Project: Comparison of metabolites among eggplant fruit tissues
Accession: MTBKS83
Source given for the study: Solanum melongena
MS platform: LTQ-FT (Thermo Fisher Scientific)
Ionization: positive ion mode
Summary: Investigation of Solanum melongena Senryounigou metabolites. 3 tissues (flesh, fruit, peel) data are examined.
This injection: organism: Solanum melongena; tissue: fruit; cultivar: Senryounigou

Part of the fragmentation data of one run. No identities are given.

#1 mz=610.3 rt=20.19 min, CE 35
195.2,15 236.3,6 365.4,10 366.4,6 368.2,13 397.2,100 398.3,26 436.2,14 448.3,85 449.2,21 577.3,21 578.3,9 591.3,5

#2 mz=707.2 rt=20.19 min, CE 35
295.3,5 323.2,41 341.2,13 469.0,10 497.2,19 514.9,100 516.1,5 637.2,4

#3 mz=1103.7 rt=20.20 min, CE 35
339.3,6 485.4,14 486.4,10 504.3,4 607.3,7 608.4,6 647.3,19 648.4,6 665.4,100 666.4,30 667.4,9 834.6,4 859.5,5 891.6,7 892.5,14 1043.4,38 1044.4,25 1045.5,9 1083.6,26 1084.6,12 1085.6,5

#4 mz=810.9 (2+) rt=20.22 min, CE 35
665.9,9 666.6,9 680.1,55 681.1,10 722.6,13 727.6,6 736.7,100 737.6,19 788.1,16 793.7,7 1065.5,7 1066.6,5 1164.6,18 1165.5,11 1166.6,4 1221.6,8 1222.6,5

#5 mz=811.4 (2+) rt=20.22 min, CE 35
666.1,11 680.1,57 681.1,13 722.7,14 727.7,5 736.7,100 737.5,15 787.9,13 788.6,13 793.2,7 994.6,4 1065.5,8 1164.5,18 1165.6,10 1221.6,7 1222.7,7

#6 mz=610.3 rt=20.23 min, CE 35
195.1,15 236.3,9 365.3,15 366.3,4 368.2,11 397.2,100 398.3,21 404.3,5 436.3,11 448.2,85 449.4,21 450.3,5 577.3,17 578.3,8 591.3,5 592.3,5

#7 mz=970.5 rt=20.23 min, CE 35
952.5,100 953.5,51

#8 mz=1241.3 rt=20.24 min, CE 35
579.3,8 625.2,100 626.3,26 787.1,35 788.1,8 1079.1,45 1080.1,21

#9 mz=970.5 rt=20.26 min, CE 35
952.5,100 953.5,43

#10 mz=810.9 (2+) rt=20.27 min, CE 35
666.1,18 680.1,50 681.1,15 722.6,16 723.4,4 727.9,6 736.7,100 737.6,17 788.1,18 792.8,5 1065.6,10 1066.6,4 1164.6,19 1165.6,12 1166.6,6 1221.7,10 1222.6,6

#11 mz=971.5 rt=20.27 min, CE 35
952.5,100 953.5,54 954.6,13

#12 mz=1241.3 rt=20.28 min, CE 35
579.2,8 625.2,100 626.3,20 787.1,36 788.2,8 1079.1,51 1080.3,20

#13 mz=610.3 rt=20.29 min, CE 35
195.1,12 236.2,8 365.2,11 368.3,12 397.2,100 398.3,25 399.4,5 436.2,12 437.4,4 448.3,100 449.3,22 450.3,5 577.3,23 578.4,8

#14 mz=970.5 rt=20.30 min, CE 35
952.5,100 953.5,50

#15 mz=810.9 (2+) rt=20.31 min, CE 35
666.1,17 667.1,4 680.1,58 681.1,12 722.4,11 723.1,11 727.8,5 736.7,100 737.6,17 788.1,18 793.7,7 994.5,5 1065.5,10 1164.6,18 1165.6,14 1166.6,4 1221.6,10 1222.6,7

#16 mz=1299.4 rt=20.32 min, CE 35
431.2,6 655.2,10 683.2,100 684.2,18 845.0,15 1137.0,32 1138.2,8

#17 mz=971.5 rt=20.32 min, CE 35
952.5,100 953.5,51 954.6,15

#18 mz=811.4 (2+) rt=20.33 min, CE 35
666.1,15 680.1,47 681.2,10 722.6,14 727.7,5 736.7,100 737.8,17 787.9,11 788.7,11 793.5,5 1065.6,7 1164.6,16 1165.6,9 1221.6,7 1222.6,6

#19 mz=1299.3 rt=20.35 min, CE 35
431.1,6 637.2,4 655.2,17 683.2,100 684.2,18 845.0,15 1137.1,31 1138.2,7

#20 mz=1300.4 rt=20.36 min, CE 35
431.2,5 655.2,14 656.3,4 683.2,100 684.2,28 845.0,17 846.0,7 1137.0,28 1138.0,15

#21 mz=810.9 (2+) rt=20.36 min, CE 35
666.2,14 679.9,32 680.6,32 722.6,15 727.8,5 736.7,100 737.6,15 788.1,15 793.3,6 994.5,5 1065.6,9 1164.6,17 1165.7,12 1221.6,7 1222.6,6

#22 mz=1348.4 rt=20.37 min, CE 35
683.3,9 845.1,4 1137.1,15 1299.0,100 1300.1,4

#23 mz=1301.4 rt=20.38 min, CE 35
431.1,5 655.2,14 656.3,5 683.2,100 684.1,33 685.2,8 845.1,20 846.1,5 1137.1,34 1138.1,16 1139.0,5

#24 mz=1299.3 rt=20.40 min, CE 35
431.2,6 637.2,5 655.2,9 683.1,100 684.2,21 845.0,15 1137.0,37 1138.0,11

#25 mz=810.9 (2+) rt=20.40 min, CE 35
666.1,16 680.1,49 681.0,11 722.6,15 728.2,5 736.6,100 737.6,23 787.9,10 788.7,11 793.2,9 794.1,6 994.6,5 1065.5,10 1066.5,4 1164.5,19 1165.5,10 1166.6,4 1221.6,8 1222.6,5

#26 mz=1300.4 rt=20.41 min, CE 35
431.2,6 655.1,10 683.1,100 684.2,29 845.0,19 846.1,5 1137.1,34 1138.2,17

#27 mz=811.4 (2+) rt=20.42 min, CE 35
666.1,16 680.1,60 681.1,12 722.4,9 723.2,7 727.8,5 736.6,100 737.6,18 788.1,20 792.8,5 793.8,5 994.5,4 1065.5,9 1066.6,6 1164.6,19 1165.6,15 1166.8,5 1221.6,9 1222.7,6

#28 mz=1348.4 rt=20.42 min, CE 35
683.3,12 845.0,5 1137.1,19 1299.1,100

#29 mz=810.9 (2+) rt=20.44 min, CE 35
308.2,6 666.2,25 667.0,8 680.1,100 681.1,20 722.4,14 723.1,10 727.8,9 736.4,100 737.1,92 738.0,6 788.2,25 789.1,9 793.3,11 994.5,7 1065.6,18 1066.5,8 1164.6,38 1165.6,19 1166.6,8 1221.7,13 1222.7,10

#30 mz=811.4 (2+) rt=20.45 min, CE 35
666.0,12 679.8,39 680.6,34 681.5,6 722.6,14 727.6,6 736.6,100 737.5,24 788.2,16 793.7,6 994.6,6 1065.6,8 1164.6,20 1165.6,13 1221.6,7

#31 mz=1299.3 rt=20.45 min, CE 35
403.1,5 623.3,4 655.2,10 683.1,100 684.2,26 845.0,21 1109.4,4 1137.0,25 1138.1,16 1271.2,5

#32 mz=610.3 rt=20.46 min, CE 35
195.1,14 236.3,6 365.2,11 366.3,6 368.3,12 397.2,93 398.3,25 436.3,13 448.2,100 449.3,28 450.4,5 577.3,24 578.3,7

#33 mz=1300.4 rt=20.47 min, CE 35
431.1,7 609.3,6 655.2,13 683.1,100 684.2,25 685.2,7 827.2,6 845.2,18 846.3,6 1109.4,6 1137.0,35 1138.1,22 1271.1,10

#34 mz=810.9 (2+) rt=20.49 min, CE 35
308.3,4 666.1,27 666.9,6 680.1,100 681.0,13 681.7,9 722.7,29 728.2,9 736.4,97 737.1,77 738.0,5 788.1,27 793.2,14 794.1,9 994.5,7 1065.5,12 1066.5,8 1164.6,25 1165.6,19 1166.7,8 1221.7,15 1222.7,7

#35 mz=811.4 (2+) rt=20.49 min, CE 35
666.1,19 680.1,62 681.1,13 722.4,8 723.1,9 727.8,6 736.7,100 737.6,20 788.1,16 789.1,6 793.2,9 994.5,5 1065.5,8 1066.6,6 1164.6,18 1165.6,11 1166.7,4 1221.6,9 1222.6,6

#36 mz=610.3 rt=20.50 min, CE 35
195.1,17 236.3,9 365.3,14 366.3,5 368.1,10 397.2,100 398.3,26 436.3,15 437.4,5 448.2,100 449.3,27 450.2,4 577.3,24 578.4,10

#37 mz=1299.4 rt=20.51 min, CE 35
431.1,4 655.1,26 683.1,100 684.1,23 845.2,22 1109.3,7 1137.0,31 1138.1,11 1256.1,6 1271.3,6

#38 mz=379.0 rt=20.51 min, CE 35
310.0,100 311.1,15 312.0,27

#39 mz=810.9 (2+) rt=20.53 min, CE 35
666.2,19 667.2,4 680.1,66 681.2,10 722.6,21 727.8,9 736.6,100 737.6,22 787.9,14 788.6,8 793.4,10 1065.5,8 1066.6,4 1164.6,19 1165.6,13 1166.6,5 1221.6,9 1222.6,7

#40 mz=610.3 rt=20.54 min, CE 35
195.1,15 236.2,7 365.2,10 366.3,5 368.3,10 395.3,4 397.3,100 398.3,22 436.1,11 448.3,97 449.3,25 577.4,21 578.4,8

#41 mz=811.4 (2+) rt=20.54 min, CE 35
666.1,14 667.2,5 680.1,50 681.1,12 722.7,15 727.9,6 736.7,100 737.6,21 788.2,16 789.2,4 793.1,7 794.1,6 1065.6,6 1066.6,5 1164.6,16 1165.6,10 1166.7,5 1221.6,9 1222.7,4

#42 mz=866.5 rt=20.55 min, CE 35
394.3,5 412.4,21 413.3,4 720.5,100 721.5,43 722.5,12

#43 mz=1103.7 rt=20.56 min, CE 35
339.2,6 485.4,15 486.4,11 504.4,6 514.4,5 607.2,7 608.4,5 632.4,5 647.3,25 648.4,6 665.3,100 666.4,31 667.5,10 834.4,5 892.4,14 894.5,4 1043.5,33 1044.4,16 1045.5,6 1083.7,19 1084.7,14 1085.7,6

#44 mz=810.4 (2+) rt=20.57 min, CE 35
665.9,15 666.7,7 679.8,36 680.6,34 722.6,14 723.5,4 727.9,6 736.7,100 737.7,19 788.1,16 793.2,5 794.3,6 1065.5,11 1066.6,5 1164.6,18 1165.6,13 1221.7,8 1222.7,6

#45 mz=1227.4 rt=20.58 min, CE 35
1151.2,100 1152.3,54 1183.2,40 1184.2,19 1195.2,6

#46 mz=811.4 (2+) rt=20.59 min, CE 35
308.3,5 666.1,28 680.1,85 681.0,26 722.4,15 723.1,17 727.6,9 736.4,94 737.1,100 738.0,8 788.2,27 789.1,5 793.2,13 794.1,6 994.5,6 1065.6,16 1066.6,8 1164.6,26 1165.6,18 1166.7,7 1221.7,11 1222.6,9

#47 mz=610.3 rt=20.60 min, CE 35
195.2,14 236.2,7 365.3,14 366.3,5 368.3,14 396.6,8 397.3,100 398.3,28 436.2,18 448.3,100 449.3,27 450.3,5 577.3,20 578.3,8

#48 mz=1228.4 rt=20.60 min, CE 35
1151.2,100 1152.2,52 1153.3,12 1183.2,42 1184.2,20 1185.3,8 1195.0,6 1196.2,4

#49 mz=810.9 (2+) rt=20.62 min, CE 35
308.4,6 456.1,5 666.2,28 667.0,7 680.1,100 680.9,20 722.7,33 723.5,6 727.8,8 736.4,93 737.1,93 738.1,11 788.3,32 793.4,10 994.5,5 1065.5,14 1066.6,7 1164.6,31 1165.6,17 1166.6,6 1221.7,12 1222.6,12

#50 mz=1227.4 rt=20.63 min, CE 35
1151.2,100 1152.2,51 1183.2,32 1184.2,22 1195.0,4

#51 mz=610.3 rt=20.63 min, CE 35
195.2,14 236.3,7 365.3,12 366.4,6 368.2,11 397.3,100 398.3,21 436.3,12 448.3,90 449.3,21 577.3,22 578.4,8 592.2,5

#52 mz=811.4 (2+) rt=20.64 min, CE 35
666.1,32 667.1,6 680.1,83 681.1,21 722.4,13 723.2,15 727.8,8 728.6,5 736.4,96 737.1,100 738.1,11 788.0,27 789.2,10 793.4,14 994.6,5 1065.6,18 1066.5,8 1164.6,36 1165.6,20 1166.6,6 1221.6,14 1222.7,9

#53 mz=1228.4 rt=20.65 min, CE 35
1151.2,100 1152.2,56 1153.1,15 1183.2,49 1184.2,17 1185.2,5 1195.0,9

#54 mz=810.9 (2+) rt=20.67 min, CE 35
665.9,11 666.6,13 679.8,31 680.5,43 722.7,14 728.1,4 736.7,100 737.6,19 788.1,14 789.1,5 793.6,6 994.6,4 1065.5,9 1066.6,4 1164.6,21 1165.6,13 1166.7,4 1221.6,10 1222.6,6

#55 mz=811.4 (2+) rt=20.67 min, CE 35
308.3,7 666.0,22 680.1,87 681.2,19 722.7,22 723.5,11 727.9,10 736.4,100 737.1,95 738.0,10 788.1,20 789.1,7 792.8,6 793.7,14 994.4,5 1065.5,13 1066.6,7 1164.6,26 1165.6,20 1166.6,8 1221.7,12 1222.6,10

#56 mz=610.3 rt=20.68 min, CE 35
195.1,18 236.2,9 365.2,11 366.3,5 368.3,9 395.3,4 396.5,8 397.3,95 398.3,22 436.3,14 448.3,100 449.3,25 577.4,26 578.4,6 591.3,5

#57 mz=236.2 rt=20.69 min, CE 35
86.1,100 87.1,7

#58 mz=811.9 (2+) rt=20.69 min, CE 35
665.9,18 666.7,11 679.9,47 680.6,46 681.4,12 722.4,12 723.1,16 727.6,11 736.4,87 737.1,100 738.1,8 788.3,31 793.4,14 794.1,8 994.5,8 1065.5,14 1066.5,7 1164.5,23 1165.6,19 1166.7,7 1221.6,11 1222.7,8

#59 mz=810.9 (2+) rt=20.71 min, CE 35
666.1,28 667.1,8 679.9,58 680.5,39 681.2,13 722.7,21 723.6,7 727.7,14 736.4,97 737.1,100 738.0,10 788.1,32 789.1,9 793.1,9 794.0,10 994.5,7 1065.5,14 1066.5,9 1164.6,33 1165.7,15 1221.6,17 1222.7,9

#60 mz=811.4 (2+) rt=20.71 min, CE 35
666.1,15 666.9,5 680.1,51 681.0,9 722.6,13 723.8,5 728.5,5 736.7,100 737.6,22 788.1,16 792.8,5 793.7,6 994.6,7 1065.5,9 1066.5,5 1164.6,18 1165.6,10 1221.6,11 1222.6,4

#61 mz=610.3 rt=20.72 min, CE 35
195.1,18 236.2,7 365.3,10 366.3,4 368.3,14 396.3,5 397.3,100 398.3,25 436.3,14 448.3,90 449.3,22 450.4,4 577.3,28 578.4,8 592.3,5

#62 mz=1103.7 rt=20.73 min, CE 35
485.3,11 486.3,11 504.3,5 514.6,5 607.3,12 608.3,4 632.2,7 647.4,25 648.4,6 665.3,100 666.4,35 667.4,12 834.2,9 859.0,4 891.5,5 892.4,15 1043.5,39 1044.4,19 1045.5,5 1083.7,19 1084.6,9 1085.4,5

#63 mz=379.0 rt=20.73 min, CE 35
310.0,100 311.1,14 312.0,27
